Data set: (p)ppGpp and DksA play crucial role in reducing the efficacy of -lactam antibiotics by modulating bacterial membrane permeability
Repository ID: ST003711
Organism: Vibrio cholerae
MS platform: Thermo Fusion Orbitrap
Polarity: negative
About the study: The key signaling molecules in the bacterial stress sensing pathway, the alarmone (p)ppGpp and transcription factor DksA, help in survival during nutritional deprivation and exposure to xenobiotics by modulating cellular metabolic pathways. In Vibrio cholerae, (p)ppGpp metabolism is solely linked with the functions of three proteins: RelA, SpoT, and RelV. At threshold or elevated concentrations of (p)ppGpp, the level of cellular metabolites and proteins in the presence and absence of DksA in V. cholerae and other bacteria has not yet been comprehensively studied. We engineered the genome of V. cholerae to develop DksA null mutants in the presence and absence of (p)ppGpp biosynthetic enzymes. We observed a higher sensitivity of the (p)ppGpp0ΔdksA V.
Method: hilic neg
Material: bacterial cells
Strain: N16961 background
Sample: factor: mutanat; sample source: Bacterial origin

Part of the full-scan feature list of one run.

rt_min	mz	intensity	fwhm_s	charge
5.82	302.8222	6.8e3	9	-
5.82	494.6539	6.5e3	23	-
5.82	374.6871	6.2e3	52	-
5.82	220.9960	5.9e3	53	-
5.82	123.0086	5.3e3	23	-
5.82	456.6327	5.2e3	21	-
5.82	123.0279	5.2e3	37	-
5.82	388.9128	4.9e3	23	-
5.82	546.5393	4.7e3	16	-
5.82	150.9479	4.6e3	20	-
5.85	532.2628	1.6e4	9	-
5.85	275.0541	1.1e4	11	-
5.85	324.8694	8.5e3	12	-
5.85	218.0671	7.3e3	23	-
5.85	167.9972	7.3e3	12	-
5.85	276.9886	7.0e3	7	-
5.85	306.7701	6.8e3	23	-
5.85	224.8242	6.4e3	37	-
5.85	304.7730	6.3e3	30	-
5.85	322.8015	6.0e3	27	-
5.85	320.8042	5.9e3	27	-
5.85	518.6983	5.3e3	21	-
5.85	468.6121	5.2e3	14	-
5.85	241.1811	5.0e3	25	-
5.88	203.0561	1.8e4	9	-
5.88	134.9255	1.2e4	23	-
5.88	322.7441	1.1e4	25	-
5.88	320.7469	1.1e4	23	-
5.88	417.5716	1.1e4	9	-
5.88	444.7659	7.4e3	21	-
5.88	251.0774	7.1e3	9	-
5.88	422.7189	4.9e3	9	-
5.88	410.7109	4.8e3	27	-
5.88	346.8460	4.8e3	18	-
5.88	229.0299	4.8e3	14	-
5.91	161.0454	4.9e4	9	-
5.91	134.9433	3.6e4	35	-
5.91	188.0564	2.6e4	9	-
5.91	174.9924	2.1e4	27	-
5.91	85.0293	2.0e4	20	-
5.91	258.9185	1.3e4	9	-
5.91	286.8901	1.0e4	23	-
5.91	272.8562	8.7e3	20	-
5.91	384.8673	7.8e3	20	-
5.91	130.0508	6.6e3	35	-
5.91	155.0461	6.4e3	32	-
5.91	119.0249	5.2e3	35	-
5.91	137.8918	5.2e3	46	-
5.91	466.8128	4.6e3	18	-
5.94	189.0880	2.1e4	9	-
5.94	209.0667	2.1e4	9	-
5.94	156.0302	1.9e4	9	-
5.94	103.0399	1.3e4	11	-
5.94	295.0340	1.2e4	7	-
5.94	370.8334	8.8e3	20	-
5.94	254.8848	8.5e3	14	-
5.94	99.0450	7.1e3	50	-
5.94	239.0672	6.6e3	12	-
5.94	112.9878	6.4e3	9	-
5.94	442.7684	6.2e3	28	-
5.94	556.0491	6.1e3	12	-
5.94	368.8932	5.6e3	11	-
5.94	270.9161	5.5e3	11	-
5.94	404.7470	5.3e3	18	-
5.94	394.6796	5.2e3	20	-
5.94	246.8716	5.1e3	25	-
5.94	288.8876	5.0e3	20	-
5.94	112.0402	4.9e3	27	-
5.94	478.6798	4.5e3	21	-
5.97	354.9940	3.4e4	11	-
5.97	784.1504	3.3e4	7	-
5.97	425.5690	1.8e4	7	-
5.97	243.0624	1.7e4	7	-
5.97	234.0620	1.6e4	11	-
5.97	344.7913	1.4e4	16	-
5.97	262.8456	1.3e4	25	-
5.97	161.0567	1.3e4	7	-
5.97	368.8358	1.2e4	21	-
5.97	246.8142	1.2e4	23	-
5.97	254.9680	1.2e4	34	-
5.97	310.9345	1.1e4	18	-
5.97	346.1621	8.8e3	9	-
5.97	264.8429	8.2e3	28	-
5.97	360.8227	7.9e3	28	-
5.97	352.8619	7.7e3	12	-
5.97	170.8332	7.5e3	7	-
5.97	328.8174	7.3e3	18	-
5.97	392.8804	7.3e3	16	-
5.97	436.7526	7.0e3	23	-
5.97	185.0819	7.0e3	146	-
5.97	230.8403	6.9e3	11	-
5.97	238.9941	6.2e3	35	-
5.97	195.0510	5.9e3	16	-
5.97	326.8252	5.0e3	12	-
5.97	330.8146	5.0e3	23	-
5.99	382.5506	4.6e4	9	-
5.99	132.8677	2.8e4	28	-
5.99	270.8588	2.4e4	16	-
5.99	356.9928	2.2e4	9	-
5.99	134.8646	1.7e4	59	-
5.99	316.1516	1.6e4	9	-
5.99	294.9031	1.6e4	11	-
5.99	390.9531	1.0e4	7	-
5.99	383.0524	1.0e4	9	-
5.99	248.8115	7.8e3	23	-
5.99	95.0249	5.5e3	16	-
5.99	280.8876	5.4e3	21	-
5.99	417.3225	5.4e3	21	-
5.99	415.1837	5.2e3	7	-
5.99	350.8696	4.5e3	7	-
5.99	346.9283	4.4e3	80	-
6.02	486.0436	4.1e4	7	-
6.02	669.9534	3.9e4	7	-
6.02	468.0329	1.7e4	7	-
6.02	211.0013	1.6e4	12	-
6.02	191.0673	1.2e4	7	-
6.02	351.9975	1.2e4	7	-
6.02	133.0284	7.3e3	14	-
6.02	136.8628	6.6e3	7	-
6.02	332.1466	5.2e3	12	-
6.05	717.2953	4.9e4	7	-
6.05	264.0726	3.6e4	9	-
6.05	516.0541	3.5e4	9	-
6.05	358.1440	3.1e4	7	-
6.05	259.9317	2.9e4	9	-
6.05	241.9605	2.4e4	9	-
6.05	72.9929	1.7e4	18	-
6.05	646.2581	1.6e4	7	-
6.05	580.0468	1.6e4	7	-
6.05	260.0778	1.5e4	7	-
6.05	331.8671	1.5e4	7	-
6.05	546.0647	1.4e4	7	-
6.05	498.0434	1.3e4	7	-
6.05	134.8660	1.2e4	16	-
6.05	355.9117	1.2e4	5	-
6.05	379.9560	1.1e4	11	-
6.08	293.0993	4.6e4	7	-
6.08	168.0278	4.3e4	9	-
6.08	373.1002	4.3e4	7	-
6.08	743.0741	4.2e4	7	-
6.08	146.0242	3.7e4	11	-
6.08	246.0621	2.8e4	7	-
6.08	221.9756	2.6e4	9	-
6.08	455.0975	2.4e4	11	-
6.08	228.0489	2.0e4	11	-
6.08	544.0490	1.5e4	7	-
6.08	321.0495	1.4e4	11	-
6.08	146.0667	1.3e4	7	-
6.08	132.9948	1.2e4	14	-
6.08	288.1202	1.1e4	9	-
6.08	175.0247	1.1e4	9	-
6.08	189.0404	1.1e4	11	-
6.08	360.1414	7.6e3	12	-
6.08	255.1100	7.1e3	18	-
6.08	523.1686	6.0e3	7	-
6.08	117.0077	5.0e3	12	-
6.11	439.5866	4.1e4	12	-
6.11	319.9252	3.9e4	5	-
6.11	175.0724	2.8e4	7	-
6.11	306.0768	2.6e4	9	-
6.11	183.9707	2.3e4	7	-
6.11	213.0170	2.2e4	18	-
6.11	245.9713	2.1e4	7	-
6.11	457.5623	1.6e4	7	-
6.11	244.0140	1.5e4	7	-
6.11	123.9019	1.4e4	11	-
6.11	566.1236	1.4e4	7	-
6.11	230.0073	1.3e4	7	-
6.11	574.0595	1.2e4	9	-
6.11	332.0476	9.8e3	9	-
6.11	283.9771	8.7e3	7	-
6.11	136.8630	8.4e3	32	-
6.11	132.9999	7.2e3	16	-
6.11	174.0123	4.8e3	12	-
6.14	260.0889	4.4e4	7	-
6.14	343.0500	3.3e4	7	-
6.14	205.0354	2.3e4	9	-
6.14	531.0653	2.0e4	5	-
6.14	215.1038	2.0e4	9	-
6.14	726.2129	1.9e4	7	1
6.14	231.0988	1.8e4	7	-
6.14	98.9557	1.5e4	7	-
6.14	603.0042	1.5e4	7	-
6.14	402.6679	1.5e4	7	-
6.14	241.0944	1.2e4	11	-
6.14	169.8769	1.1e4	7	-
6.14	145.0141	1.0e4	14	-
6.14	185.0567	9.3e3	9	-
6.14	226.9963	8.1e3	14	-
6.14	125.9001	4.6e3	11	-
6.14	132.6067	4.6e3	14	-
6.14	133.4234	4.4e3	12	-
6.17	354.0615	3.6e4	7	-
6.17	274.1047	2.1e4	7	-
6.17	687.1075	2.0e4	9	-
6.17	318.0597	1.9e4	7	-
6.17	289.1043	1.8e4	7	-
6.17	444.0235	1.6e4	7	-
6.17	421.0351	8.5e3	7	-
6.17	156.0665	7.6e3	28	-
